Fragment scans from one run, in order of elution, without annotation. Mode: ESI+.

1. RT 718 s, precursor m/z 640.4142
m/z: 227.058; intensity: 100
m/z: 569.582; intensity: 42
m/z: 570.572; intensity: 39
m/z: 610.561; intensity: 36
m/z: 334.118; intensity: 35
m/z: 574.124; intensity: 34
m/z: 271.284; intensity: 33
m/z: 596.765; intensity: 33
m/z: 637.687; intensity: 32
m/z: 571.613; intensity: 30
m/z: 636.172; intensity: 30
m/z: 229.059; intensity: 30
m/z: 234.228; intensity: 30
m/z: 548.910; intensity: 30

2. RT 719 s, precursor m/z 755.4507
m/z: 711.725; intensity: 100
m/z: 712.730; intensity: 53
m/z: 710.728; intensity: 39
m/z: 713.729; intensity: 17
m/z: 695.689; intensity: 5

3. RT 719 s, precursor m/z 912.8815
m/z: 494.805; intensity: 100
m/z: 495.808; intensity: 32
m/z: 227.060; intensity: 28
m/z: 363.107; intensity: 10
m/z: 266.089; intensity: 9
m/z: 780.940; intensity: 9
m/z: 367.259; intensity: 9
m/z: 452.745; intensity: 8
m/z: 305.115; intensity: 8
m/z: 196.947; intensity: 8
m/z: 198.209; intensity: 8
m/z: 578.569; intensity: 8
m/z: 369.322; intensity: 8
m/z: 130.056; intensity: 7

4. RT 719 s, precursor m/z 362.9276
m/z: 227.060; intensity: 100
m/z: 159.040; intensity: 59
m/z: 361.278; intensity: 5
m/z: 361.320; intensity: 5

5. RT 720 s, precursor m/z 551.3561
m/z: 481.493; intensity: 100
m/z: 548.849; intensity: 76
m/z: 199.186; intensity: 71
m/z: 465.464; intensity: 53
m/z: 465.738; intensity: 52
m/z: 549.829; intensity: 51
m/z: 483.503; intensity: 48
m/z: 508.783; intensity: 44
m/z: 297.306; intensity: 40
m/z: 549.749; intensity: 35
m/z: 158.173; intensity: 35
m/z: 505.494; intensity: 33
m/z: 408.661; intensity: 32
m/z: 418.124; intensity: 32

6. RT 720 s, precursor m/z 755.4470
m/z: 711.725; intensity: 100
m/z: 712.727; intensity: 60
m/z: 710.727; intensity: 45
m/z: 713.728; intensity: 15
m/z: 695.682; intensity: 7
m/z: 696.691; intensity: 4

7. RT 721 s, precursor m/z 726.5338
m/z: 681.802; intensity: 100
m/z: 685.767; intensity: 87
m/z: 119.142; intensity: 81
m/z: 686.773; intensity: 62
m/z: 227.059; intensity: 61
m/z: 657.660; intensity: 50
m/z: 722.853; intensity: 38
m/z: 340.090; intensity: 35
m/z: 217.023; intensity: 33
m/z: 309.322; intensity: 31
m/z: 624.202; intensity: 31
m/z: 120.145; intensity: 28
m/z: 543.651; intensity: 28
m/z: 601.786; intensity: 28

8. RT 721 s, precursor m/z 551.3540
m/z: 481.489; intensity: 100
m/z: 503.485; intensity: 41
m/z: 549.112; intensity: 38
m/z: 431.113; intensity: 35
m/z: 312.077; intensity: 33
m/z: 465.776; intensity: 33
m/z: 492.795; intensity: 32
m/z: 548.832; intensity: 32
m/z: 482.102; intensity: 31
m/z: 237.018; intensity: 31
m/z: 427.382; intensity: 30
m/z: 479.495; intensity: 29
m/z: 534.812; intensity: 29
m/z: 548.098; intensity: 29

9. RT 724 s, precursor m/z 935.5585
m/z: 503.366; intensity: 100
m/z: 693.455; intensity: 39
m/z: 504.366; intensity: 39
m/z: 694.462; intensity: 30
m/z: 608.403; intensity: 28
m/z: 607.402; intensity: 25
m/z: 933.809; intensity: 19
m/z: 505.369; intensity: 19
m/z: 227.003; intensity: 18
m/z: 476.366; intensity: 14
m/z: 635.021; intensity: 14
m/z: 695.463; intensity: 13
m/z: 606.430; intensity: 11
m/z: 363.009; intensity: 11

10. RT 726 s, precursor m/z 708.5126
m/z: 495.505; intensity: 100
m/z: 551.596; intensity: 56
m/z: 663.773; intensity: 46
m/z: 439.414; intensity: 42
m/z: 608.688; intensity: 40
m/z: 496.509; intensity: 34
m/z: 607.676; intensity: 33
m/z: 664.780; intensity: 32
m/z: 552.594; intensity: 30
m/z: 227.058; intensity: 26
m/z: 402.118; intensity: 25
m/z: 266.086; intensity: 15
m/z: 705.772; intensity: 13
m/z: 383.329; intensity: 12

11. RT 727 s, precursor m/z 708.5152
m/z: 663.769; intensity: 100
m/z: 495.501; intensity: 94
m/z: 551.590; intensity: 76
m/z: 496.506; intensity: 48
m/z: 664.776; intensity: 41
m/z: 439.411; intensity: 34
m/z: 607.678; intensity: 23
m/z: 552.595; intensity: 18
m/z: 665.772; intensity: 12
m/z: 227.057; intensity: 11
m/z: 608.685; intensity: 11
m/z: 440.422; intensity: 7
m/z: 383.320; intensity: 7
m/z: 497.514; intensity: 6

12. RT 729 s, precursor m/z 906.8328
m/z: 227.057; intensity: 100
m/z: 904.003; intensity: 65
m/z: 245.213; intensity: 41
m/z: 771.221; intensity: 40
m/z: 703.194; intensity: 33
m/z: 159.039; intensity: 28
m/z: 246.220; intensity: 24
m/z: 826.923; intensity: 21
m/z: 905.005; intensity: 21
m/z: 431.118; intensity: 20
m/z: 635.184; intensity: 17
m/z: 825.914; intensity: 17
m/z: 839.244; intensity: 17
m/z: 885.951; intensity: 16

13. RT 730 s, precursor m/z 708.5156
m/z: 663.770; intensity: 100
m/z: 495.501; intensity: 51
m/z: 664.773; intensity: 50
m/z: 551.590; intensity: 24
m/z: 496.505; intensity: 17
m/z: 439.412; intensity: 12
m/z: 552.595; intensity: 11
m/z: 665.777; intensity: 10
m/z: 607.679; intensity: 10
m/z: 608.684; intensity: 5
m/z: 440.415; intensity: 5

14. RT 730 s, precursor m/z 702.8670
m/z: 663.768; intensity: 100
m/z: 227.059; intensity: 95
m/z: 495.500; intensity: 87
m/z: 363.099; intensity: 83
m/z: 431.119; intensity: 74
m/z: 551.590; intensity: 66
m/z: 439.413; intensity: 43
m/z: 499.132; intensity: 37
m/z: 567.162; intensity: 37
m/z: 159.038; intensity: 27
m/z: 444.430; intensity: 22
m/z: 432.125; intensity: 14
m/z: 501.122; intensity: 14
m/z: 340.334; intensity: 13

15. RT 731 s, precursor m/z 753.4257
m/z: 685.765; intensity: 100
m/z: 686.766; intensity: 60
m/z: 709.719; intensity: 27
m/z: 711.717; intensity: 24
m/z: 94.108; intensity: 16
m/z: 712.723; intensity: 15
m/z: 710.729; intensity: 15
m/z: 227.060; intensity: 14
m/z: 687.763; intensity: 11
m/z: 751.832; intensity: 11
m/z: 419.453; intensity: 7
m/z: 684.757; intensity: 7
m/z: 363.108; intensity: 6
m/z: 683.765; intensity: 6

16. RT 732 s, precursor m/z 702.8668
m/z: 495.501; intensity: 100
m/z: 663.770; intensity: 96
m/z: 431.117; intensity: 87
m/z: 551.590; intensity: 56
m/z: 227.057; intensity: 53
m/z: 159.038; intensity: 37
m/z: 363.096; intensity: 31
m/z: 567.168; intensity: 22
m/z: 439.413; intensity: 22
m/z: 295.081; intensity: 15
m/z: 699.788; intensity: 14
m/z: 700.807; intensity: 13
m/z: 635.177; intensity: 11
m/z: 700.924; intensity: 11

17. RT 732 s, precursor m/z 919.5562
m/z: 257.221; intensity: 100
m/z: 261.253; intensity: 22
m/z: 258.227; intensity: 15
m/z: 227.060; intensity: 12
m/z: 685.772; intensity: 11
m/z: 503.487; intensity: 11
m/z: 259.230; intensity: 9
m/z: 257.258; intensity: 9
m/z: 565.515; intensity: 8
m/z: 642.592; intensity: 8
m/z: 402.137; intensity: 8
m/z: 262.255; intensity: 7
m/z: 901.975; intensity: 7
m/z: 643.584; intensity: 7

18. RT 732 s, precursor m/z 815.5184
m/z: 150.198; intensity: 100
m/z: 151.200; intensity: 22
m/z: 685.767; intensity: 15
m/z: 135.168; intensity: 8
m/z: 159.036; intensity: 8
m/z: 745.774; intensity: 7
m/z: 266.092; intensity: 6
m/z: 134.158; intensity: 6
m/z: 813.877; intensity: 6
m/z: 227.062; intensity: 6
m/z: 321.016; intensity: 6
m/z: 201.047; intensity: 6
m/z: 165.092; intensity: 5
m/z: 387.039; intensity: 5

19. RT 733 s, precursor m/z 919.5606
m/z: 257.222; intensity: 100
m/z: 258.228; intensity: 24
m/z: 901.988; intensity: 23
m/z: 261.255; intensity: 19
m/z: 259.200; intensity: 14
m/z: 875.995; intensity: 14
m/z: 227.060; intensity: 13
m/z: 832.956; intensity: 13
m/z: 159.041; intensity: 11
m/z: 503.485; intensity: 11
m/z: 562.515; intensity: 10
m/z: 858.981; intensity: 10
m/z: 591.547; intensity: 10
m/z: 432.132; intensity: 10

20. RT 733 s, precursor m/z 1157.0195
m/z: 494.803; intensity: 100
m/z: 495.807; intensity: 43
m/z: 227.057; intensity: 13
m/z: 363.109; intensity: 11
m/z: 159.038; intensity: 10
m/z: 686.783; intensity: 8
m/z: 496.808; intensity: 8
m/z: 771.217; intensity: 6
m/z: 499.366; intensity: 6
m/z: 1004.324; intensity: 6
m/z: 577.187; intensity: 5
m/z: 516.120; intensity: 5
m/z: 365.121; intensity: 4
m/z: 1077.471; intensity: 4

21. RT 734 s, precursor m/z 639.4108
m/z: 569.581; intensity: 100
m/z: 637.696; intensity: 82
m/z: 301.131; intensity: 60
m/z: 130.055; intensity: 56
m/z: 621.682; intensity: 55
m/z: 637.601; intensity: 54
m/z: 365.108; intensity: 53
m/z: 183.198; intensity: 52
m/z: 405.109; intensity: 52
m/z: 177.079; intensity: 51
m/z: 215.189; intensity: 49
m/z: 119.038; intensity: 48
m/z: 159.043; intensity: 48
m/z: 604.645; intensity: 48

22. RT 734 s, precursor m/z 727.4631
m/z: 685.765; intensity: 100
m/z: 686.769; intensity: 38
m/z: 687.771; intensity: 14

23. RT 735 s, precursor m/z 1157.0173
m/z: 494.804; intensity: 100
m/z: 495.809; intensity: 45
m/z: 227.058; intensity: 23
m/z: 496.805; intensity: 18
m/z: 499.127; intensity: 15
m/z: 363.115; intensity: 13
m/z: 661.110; intensity: 11
m/z: 402.131; intensity: 11
m/z: 1130.630; intensity: 10
m/z: 159.040; intensity: 10
m/z: 936.768; intensity: 10
m/z: 1104.357; intensity: 10
m/z: 436.447; intensity: 10
m/z: 601.490; intensity: 10

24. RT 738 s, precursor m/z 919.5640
m/z: 591.544; intensity: 100
m/z: 677.618; intensity: 40
m/z: 592.547; intensity: 36
m/z: 503.486; intensity: 25
m/z: 832.949; intensity: 24
m/z: 901.976; intensity: 23
m/z: 918.015; intensity: 21
m/z: 902.986; intensity: 20
m/z: 678.625; intensity: 20
m/z: 876.989; intensity: 14
m/z: 531.492; intensity: 14
m/z: 504.488; intensity: 13
m/z: 659.599; intensity: 13
m/z: 643.584; intensity: 12

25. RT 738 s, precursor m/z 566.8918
m/z: 227.058; intensity: 100
m/z: 363.100; intensity: 72
m/z: 431.120; intensity: 61
m/z: 159.038; intensity: 60
m/z: 295.078; intensity: 25
m/z: 433.144; intensity: 23
m/z: 432.133; intensity: 20
m/z: 130.051; intensity: 18
m/z: 530.768; intensity: 18
m/z: 283.347; intensity: 15
m/z: 91.023; intensity: 14
m/z: 349.359; intensity: 13
m/z: 529.552; intensity: 13
m/z: 163.080; intensity: 12

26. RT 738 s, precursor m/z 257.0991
m/z: 184.185; intensity: 100
m/z: 239.267; intensity: 92
m/z: 173.190; intensity: 80
m/z: 188.219; intensity: 66
m/z: 195.217; intensity: 64
m/z: 214.237; intensity: 64
m/z: 219.108; intensity: 64
m/z: 221.860; intensity: 64
m/z: 190.993; intensity: 61
m/z: 255.306; intensity: 46

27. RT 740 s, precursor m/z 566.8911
m/z: 363.101; intensity: 100
m/z: 227.057; intensity: 72
m/z: 431.120; intensity: 53
m/z: 159.039; intensity: 39
m/z: 295.079; intensity: 30
m/z: 228.065; intensity: 16
m/z: 564.636; intensity: 12
m/z: 499.138; intensity: 12
m/z: 564.878; intensity: 11
m/z: 268.331; intensity: 11
m/z: 130.044; intensity: 10
m/z: 296.098; intensity: 9
m/z: 530.064; intensity: 9
m/z: 536.825; intensity: 9

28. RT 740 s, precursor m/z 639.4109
m/z: 227.061; intensity: 100
m/z: 637.696; intensity: 73
m/z: 569.587; intensity: 62
m/z: 201.199; intensity: 48
m/z: 170.170; intensity: 47
m/z: 283.076; intensity: 47
m/z: 433.090; intensity: 47
m/z: 125.166; intensity: 44
m/z: 510.804; intensity: 42
m/z: 619.073; intensity: 42
m/z: 304.168; intensity: 41
m/z: 463.496; intensity: 41
m/z: 595.656; intensity: 41
m/z: 337.092; intensity: 40

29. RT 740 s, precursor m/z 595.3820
m/z: 525.542; intensity: 100
m/z: 159.041; intensity: 93
m/z: 227.056; intensity: 93
m/z: 558.823; intensity: 86
m/z: 363.108; intensity: 79
m/z: 431.118; intensity: 79
m/z: 317.250; intensity: 54
m/z: 295.079; intensity: 51
m/z: 359.342; intensity: 51
m/z: 527.744; intensity: 50
m/z: 311.033; intensity: 49
m/z: 201.170; intensity: 48
m/z: 121.157; intensity: 46
m/z: 331.330; intensity: 46

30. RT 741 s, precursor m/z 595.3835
m/z: 525.539; intensity: 100
m/z: 227.061; intensity: 91
m/z: 526.539; intensity: 53
m/z: 159.043; intensity: 50
m/z: 363.102; intensity: 43
m/z: 555.711; intensity: 36
m/z: 592.769; intensity: 36
m/z: 586.152; intensity: 36
m/z: 593.627; intensity: 34
m/z: 507.558; intensity: 32
m/z: 593.665; intensity: 32
m/z: 591.916; intensity: 31
m/z: 189.174; intensity: 28
m/z: 133.150; intensity: 27

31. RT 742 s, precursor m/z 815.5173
m/z: 227.057; intensity: 100
m/z: 473.135; intensity: 71
m/z: 470.159; intensity: 59
m/z: 813.910; intensity: 59
m/z: 813.169; intensity: 55
m/z: 295.092; intensity: 53
m/z: 321.387; intensity: 46
m/z: 270.095; intensity: 45
m/z: 779.847; intensity: 44
m/z: 417.439; intensity: 43
m/z: 201.052; intensity: 42
m/z: 271.112; intensity: 42
m/z: 431.121; intensity: 41
m/z: 441.510; intensity: 41

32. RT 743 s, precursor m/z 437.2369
m/z: 435.431; intensity: 100
m/z: 434.531; intensity: 88
m/z: 187.153; intensity: 76
m/z: 384.439; intensity: 69
m/z: 305.131; intensity: 67
m/z: 435.383; intensity: 67
m/z: 96.967; intensity: 66
m/z: 233.004; intensity: 63
m/z: 130.046; intensity: 61
m/z: 185.984; intensity: 60
m/z: 231.239; intensity: 55
m/z: 375.433; intensity: 55
m/z: 327.321; intensity: 52
m/z: 371.344; intensity: 52

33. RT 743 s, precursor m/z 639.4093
m/z: 266.090; intensity: 100
m/z: 364.103; intensity: 66
m/z: 227.059; intensity: 56
m/z: 570.595; intensity: 53
m/z: 488.979; intensity: 51
m/z: 365.105; intensity: 47
m/z: 129.115; intensity: 43
m/z: 504.405; intensity: 43
m/z: 637.708; intensity: 43
m/z: 173.138; intensity: 40
m/z: 265.294; intensity: 40
m/z: 397.341; intensity: 39
m/z: 483.872; intensity: 39
m/z: 571.575; intensity: 38

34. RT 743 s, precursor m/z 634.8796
m/z: 227.059; intensity: 100
m/z: 431.118; intensity: 57
m/z: 363.099; intensity: 55
m/z: 159.042; intensity: 41
m/z: 500.140; intensity: 15
m/z: 631.886; intensity: 15
m/z: 570.587; intensity: 14
m/z: 569.586; intensity: 12
m/z: 593.550; intensity: 10
m/z: 125.166; intensity: 9
m/z: 231.042; intensity: 9
m/z: 228.059; intensity: 9
m/z: 93.097; intensity: 9
m/z: 289.253; intensity: 9

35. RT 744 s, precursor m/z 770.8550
m/z: 227.058; intensity: 100
m/z: 499.143; intensity: 46
m/z: 431.124; intensity: 31
m/z: 363.096; intensity: 31
m/z: 159.038; intensity: 30
m/z: 635.174; intensity: 17
m/z: 295.087; intensity: 17
m/z: 567.163; intensity: 11
m/z: 703.211; intensity: 10
m/z: 441.477; intensity: 9
m/z: 663.779; intensity: 8
m/z: 567.060; intensity: 8
m/z: 110.115; intensity: 7
m/z: 702.778; intensity: 7

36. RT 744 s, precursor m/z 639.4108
m/z: 227.059; intensity: 100
m/z: 570.590; intensity: 49
m/z: 198.074; intensity: 35
m/z: 637.652; intensity: 32
m/z: 569.589; intensity: 28
m/z: 552.108; intensity: 28
m/z: 112.092; intensity: 26
m/z: 637.718; intensity: 26
m/z: 108.134; intensity: 25
m/z: 636.064; intensity: 25
m/z: 156.037; intensity: 24
m/z: 301.363; intensity: 24
m/z: 369.355; intensity: 24
m/z: 637.843; intensity: 22

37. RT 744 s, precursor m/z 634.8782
m/z: 227.059; intensity: 100
m/z: 159.038; intensity: 43
m/z: 431.118; intensity: 42
m/z: 363.102; intensity: 40
m/z: 569.582; intensity: 23
m/z: 91.019; intensity: 16
m/z: 160.047; intensity: 16
m/z: 499.139; intensity: 12
m/z: 570.591; intensity: 10
m/z: 253.182; intensity: 9
m/z: 243.233; intensity: 8
m/z: 600.169; intensity: 8
m/z: 364.246; intensity: 8
m/z: 367.250; intensity: 8

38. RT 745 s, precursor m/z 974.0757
m/z: 494.803; intensity: 100
m/z: 495.804; intensity: 54
m/z: 227.059; intensity: 34
m/z: 466.757; intensity: 21
m/z: 363.100; intensity: 13
m/z: 467.762; intensity: 10
m/z: 496.805; intensity: 9
m/z: 839.235; intensity: 7
m/z: 431.122; intensity: 6
m/z: 568.170; intensity: 6
m/z: 840.254; intensity: 6
m/z: 295.075; intensity: 5
m/z: 364.099; intensity: 5
m/z: 567.166; intensity: 5

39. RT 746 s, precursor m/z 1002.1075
m/z: 494.802; intensity: 100
m/z: 522.842; intensity: 54
m/z: 495.806; intensity: 40
m/z: 466.760; intensity: 22
m/z: 496.800; intensity: 18
m/z: 523.851; intensity: 16
m/z: 431.120; intensity: 10
m/z: 457.066; intensity: 10
m/z: 266.083; intensity: 9
m/z: 480.742; intensity: 9
m/z: 91.040; intensity: 8
m/z: 363.095; intensity: 8
m/z: 455.652; intensity: 8
m/z: 585.873; intensity: 7

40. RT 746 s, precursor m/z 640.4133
m/z: 569.585; intensity: 100
m/z: 227.057; intensity: 81
m/z: 437.358; intensity: 69
m/z: 638.909; intensity: 60
m/z: 414.491; intensity: 56
m/z: 122.151; intensity: 51
m/z: 266.093; intensity: 50
m/z: 502.752; intensity: 50
m/z: 570.606; intensity: 50
m/z: 167.083; intensity: 48
m/z: 315.342; intensity: 48
m/z: 356.803; intensity: 46
m/z: 472.731; intensity: 45
m/z: 594.885; intensity: 44

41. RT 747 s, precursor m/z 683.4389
m/z: 681.659; intensity: 100
m/z: 613.649; intensity: 95
m/z: 597.607; intensity: 85
m/z: 159.036; intensity: 83
m/z: 380.088; intensity: 72
m/z: 356.240; intensity: 61
m/z: 395.312; intensity: 60
m/z: 549.720; intensity: 58
m/z: 185.165; intensity: 57
m/z: 237.024; intensity: 56
m/z: 227.056; intensity: 51
m/z: 434.129; intensity: 51
m/z: 679.805; intensity: 49
m/z: 647.336; intensity: 48

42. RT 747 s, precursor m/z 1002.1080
m/z: 494.802; intensity: 100
m/z: 522.845; intensity: 41
m/z: 227.058; intensity: 39
m/z: 495.808; intensity: 37
m/z: 466.758; intensity: 20
m/z: 523.854; intensity: 17
m/z: 496.810; intensity: 17
m/z: 480.747; intensity: 14
m/z: 431.120; intensity: 8
m/z: 159.038; intensity: 8
m/z: 467.763; intensity: 7
m/z: 590.561; intensity: 7
m/z: 239.744; intensity: 7
m/z: 567.221; intensity: 7

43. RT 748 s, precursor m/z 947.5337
m/z: 466.759; intensity: 100
m/z: 227.059; intensity: 56
m/z: 467.761; intensity: 43
m/z: 468.763; intensity: 20
m/z: 701.624; intensity: 20
m/z: 810.253; intensity: 19
m/z: 559.467; intensity: 17
m/z: 674.210; intensity: 13
m/z: 944.006; intensity: 12
m/z: 945.002; intensity: 12
m/z: 266.083; intensity: 11
m/z: 431.117; intensity: 10
m/z: 636.547; intensity: 10
m/z: 563.482; intensity: 10

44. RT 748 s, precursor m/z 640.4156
m/z: 569.590; intensity: 100
m/z: 227.058; intensity: 79
m/z: 516.152; intensity: 38
m/z: 570.592; intensity: 38
m/z: 567.182; intensity: 36
m/z: 431.124; intensity: 35
m/z: 556.570; intensity: 34
m/z: 228.074; intensity: 31
m/z: 443.500; intensity: 31
m/z: 244.054; intensity: 30
m/z: 229.209; intensity: 30
m/z: 419.414; intensity: 30
m/z: 520.821; intensity: 30
m/z: 214.221; intensity: 29

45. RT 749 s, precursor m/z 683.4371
m/z: 227.056; intensity: 100
m/z: 613.630; intensity: 60
m/z: 681.749; intensity: 40
m/z: 510.320; intensity: 39
m/z: 525.529; intensity: 39
m/z: 510.793; intensity: 37
m/z: 546.239; intensity: 36
m/z: 389.028; intensity: 35
m/z: 473.537; intensity: 35
m/z: 567.141; intensity: 35
m/z: 209.140; intensity: 34
m/z: 614.683; intensity: 34
m/z: 615.646; intensity: 34
m/z: 444.146; intensity: 33

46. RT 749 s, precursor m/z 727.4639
m/z: 685.768; intensity: 100
m/z: 227.056; intensity: 67
m/z: 457.054; intensity: 61
m/z: 686.777; intensity: 54
m/z: 591.680; intensity: 53
m/z: 657.702; intensity: 52
m/z: 153.158; intensity: 46
m/z: 444.439; intensity: 45
m/z: 499.139; intensity: 44
m/z: 171.140; intensity: 42
m/z: 252.999; intensity: 41
m/z: 254.000; intensity: 41
m/z: 173.198; intensity: 40
m/z: 185.976; intensity: 40

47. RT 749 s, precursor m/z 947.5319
m/z: 466.756; intensity: 100
m/z: 467.761; intensity: 40
m/z: 227.059; intensity: 26
m/z: 363.096; intensity: 17
m/z: 635.535; intensity: 14
m/z: 266.091; intensity: 11
m/z: 559.464; intensity: 10
m/z: 619.538; intensity: 10
m/z: 380.096; intensity: 10
m/z: 480.741; intensity: 7
m/z: 121.045; intensity: 7
m/z: 468.757; intensity: 7
m/z: 402.126; intensity: 7
m/z: 679.230; intensity: 7

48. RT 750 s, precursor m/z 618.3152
m/z: 315.207; intensity: 100
m/z: 521.476; intensity: 65
m/z: 577.565; intensity: 50
m/z: 333.228; intensity: 43
m/z: 579.571; intensity: 38
m/z: 523.474; intensity: 38
m/z: 317.206; intensity: 35
m/z: 580.571; intensity: 25
m/z: 335.225; intensity: 22
m/z: 578.567; intensity: 19
m/z: 522.477; intensity: 19
m/z: 316.210; intensity: 18
m/z: 334.231; intensity: 11
m/z: 301.164; intensity: 9

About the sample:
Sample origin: Cyanobacteria
MS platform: maXis
Preparation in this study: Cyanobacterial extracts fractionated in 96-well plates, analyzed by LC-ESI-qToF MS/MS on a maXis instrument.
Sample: method: LC-ESI-qToF MS/MS, maXis
Dataset: Cyanobacteria
MassIVE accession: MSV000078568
